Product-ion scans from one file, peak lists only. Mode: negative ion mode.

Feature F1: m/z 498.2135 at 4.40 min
[498.2135;100.0]

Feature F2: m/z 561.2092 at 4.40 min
[561.2092;100.0]

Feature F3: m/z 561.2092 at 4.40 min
[61.9885;100.0  202.0788;8.1]

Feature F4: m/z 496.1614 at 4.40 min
[496.1614;100.0]

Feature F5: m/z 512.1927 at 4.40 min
[512.1924;100.0]

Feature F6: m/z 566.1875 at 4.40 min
[566.1876;100.0]

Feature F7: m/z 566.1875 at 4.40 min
[61.9884;100.0  202.0788;9.6  566.1860;11.9]

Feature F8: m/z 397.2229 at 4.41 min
[397.2229;100.0]

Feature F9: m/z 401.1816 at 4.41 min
[401.1816;100.0]

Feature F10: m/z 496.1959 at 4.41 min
[496.1960;100.0]

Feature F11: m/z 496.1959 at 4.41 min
[175.0278;5.6  202.0788;16.4  207.0666;16.8  220.0616;4.5  334.1095;3.7  351.1112;48.3  366.1349;100.0  367.1379;5.3  369.0864;3.8  376.1553;6.7  427.1282;10.5  452.1712;15.7]

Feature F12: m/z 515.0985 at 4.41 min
[123.0452;5.7  202.0788;9.0  307.0612;5.9  335.0561;5.7  336.0639;6.4  337.0717;9.2  515.0986;100.0]

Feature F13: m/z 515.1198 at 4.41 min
[123.0452;2.4  202.0788;3.2  259.0612;3.2  337.0720;2.3  515.1125;100.0]

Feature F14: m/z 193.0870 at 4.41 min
[193.0870;100.0]

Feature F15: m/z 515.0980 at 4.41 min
[123.0453;38.2  202.0788;100.0  259.0610;64.8  337.0717;47.9]

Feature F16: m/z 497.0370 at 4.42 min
[497.0371;100.0]

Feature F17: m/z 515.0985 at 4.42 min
[515.0985;100.0]

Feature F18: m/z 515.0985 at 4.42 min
[179.0346;1.4  202.0788;3.0  335.0550;1.4  336.0641;2.8  337.0716;5.2  515.0980;100.0]

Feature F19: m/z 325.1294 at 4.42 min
[325.1293;100.0]

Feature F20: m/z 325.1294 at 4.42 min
[202.0788;7.5  307.1186;88.6  325.1288;100.0]

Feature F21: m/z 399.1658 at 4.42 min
[395.1707;4.2  399.1658;100.0]

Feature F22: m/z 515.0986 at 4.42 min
[202.0788;2.3  336.0640;2.7  337.0718;5.1  515.0989;100.0]

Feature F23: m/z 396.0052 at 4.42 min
[396.0052;100.0]

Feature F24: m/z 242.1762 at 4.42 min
[242.1762;100.0]

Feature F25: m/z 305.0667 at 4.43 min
[305.0667;100.0]

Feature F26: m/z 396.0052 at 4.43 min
[79.9574;30.0  80.9652;7.8  108.0217;11.3  171.9836;17.6  202.0019;4.7  202.0788;18.3  203.0818;2.8  207.1386;3.7  233.1182;3.8  248.0151;3.2  251.0019;15.7  396.0053;100.0]

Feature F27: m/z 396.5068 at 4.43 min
[79.9574;100.0  80.9652;23.7  108.0217;37.6  171.9835;60.5  202.0018;15.5  202.0788;39.7  248.0146;20.4  251.0019;45.1]

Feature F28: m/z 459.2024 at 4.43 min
[459.2024;100.0]

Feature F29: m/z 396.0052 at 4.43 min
[79.9574;3.0  171.9834;2.3  202.0788;5.3  396.0053;100.0]

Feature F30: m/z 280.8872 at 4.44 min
[126.9051;15.7  202.0788;3.8  280.8871;100.0]

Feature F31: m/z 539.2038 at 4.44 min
[539.2037;100.0]

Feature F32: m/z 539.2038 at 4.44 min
[59.0139;9.0  351.1107;10.2  366.1345;15.0  420.1694;9.0  435.1926;10.1  495.2137;27.8  539.2034;100.0]

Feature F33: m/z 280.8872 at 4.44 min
[126.9050;77.1  202.0788;12.1  280.8868;100.0]

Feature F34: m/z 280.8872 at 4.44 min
[126.9052;14.8  202.0788;4.4  280.8873;100.0]

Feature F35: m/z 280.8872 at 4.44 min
[126.9052;14.8  202.0788;6.2  280.8873;100.0]

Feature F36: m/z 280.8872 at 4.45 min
[94.0061;5.8  96.9602;15.3  126.9052;82.6  141.9828;4.9  202.0788;14.6  280.8872;100.0]

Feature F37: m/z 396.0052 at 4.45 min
[79.9574;3.1  80.9653;1.3  171.9838;2.1  202.0788;5.1  251.0025;1.8  377.1614;1.1  378.1652;1.3  396.0059;100.0]

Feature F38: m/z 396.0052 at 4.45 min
[79.9574;3.3  202.0788;4.7  396.0055;100.0]

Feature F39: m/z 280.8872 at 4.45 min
[265.1445;28.0  266.1479;4.2  280.8872;100.0]

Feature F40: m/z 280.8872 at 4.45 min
[126.9052;14.0  202.0788;2.8  280.8874;100.0]

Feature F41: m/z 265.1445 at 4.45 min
[265.1445;100.0]

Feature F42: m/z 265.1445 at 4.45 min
[247.1340;55.6  265.1445;100.0]

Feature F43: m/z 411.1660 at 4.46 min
[411.1659;100.0]

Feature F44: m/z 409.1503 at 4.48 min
[409.1504;100.0]

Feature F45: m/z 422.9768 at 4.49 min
[79.9574;6.1  108.0217;6.5  171.9836;21.7  174.9626;4.2  251.0020;26.0  422.9771;100.0]

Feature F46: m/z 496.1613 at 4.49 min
[496.1613;100.0]

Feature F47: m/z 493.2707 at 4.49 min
[493.2708;100.0]

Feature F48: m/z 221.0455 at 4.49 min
[221.0456;100.0]

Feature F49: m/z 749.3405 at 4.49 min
[202.0788;42.0  617.2741;73.0  686.3446;100.0]

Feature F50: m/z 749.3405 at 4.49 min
[617.2751;66.1  686.3452;100.0]

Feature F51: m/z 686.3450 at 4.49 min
[686.3450;100.0]

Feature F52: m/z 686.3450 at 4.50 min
[304.1679;21.7  440.1842;27.8  617.2767;87.3  686.3479;100.0]

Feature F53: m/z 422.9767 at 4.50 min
[202.0788;3.0  422.9768;100.0]

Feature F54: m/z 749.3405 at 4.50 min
[202.0788;35.7  304.1671;100.0  617.2754;81.8]

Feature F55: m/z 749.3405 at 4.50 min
[304.1673;86.7  617.2758;100.0]

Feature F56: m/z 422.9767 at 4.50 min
[202.0788;3.9  422.9771;100.0]

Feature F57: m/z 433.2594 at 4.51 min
[61.9884;16.1  150.0687;7.8  194.0585;37.6  433.2601;100.0]

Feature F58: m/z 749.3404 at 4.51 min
[617.2744;67.5  686.3449;100.0]

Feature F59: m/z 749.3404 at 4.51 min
[202.0788;31.8  617.2746;61.3  686.3456;100.0]

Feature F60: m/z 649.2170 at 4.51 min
[649.2172;100.0]

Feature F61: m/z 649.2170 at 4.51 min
[78.9591;100.0  96.9697;7.5  171.0065;45.9  202.0788;5.5  206.0824;14.2  391.1299;4.7  408.1328;7.8  563.1440;10.2  580.1470;4.3  649.2173;15.7]

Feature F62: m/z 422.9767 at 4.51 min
[202.0788;2.2  422.9772;100.0]

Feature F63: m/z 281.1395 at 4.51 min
[281.1395;100.0]
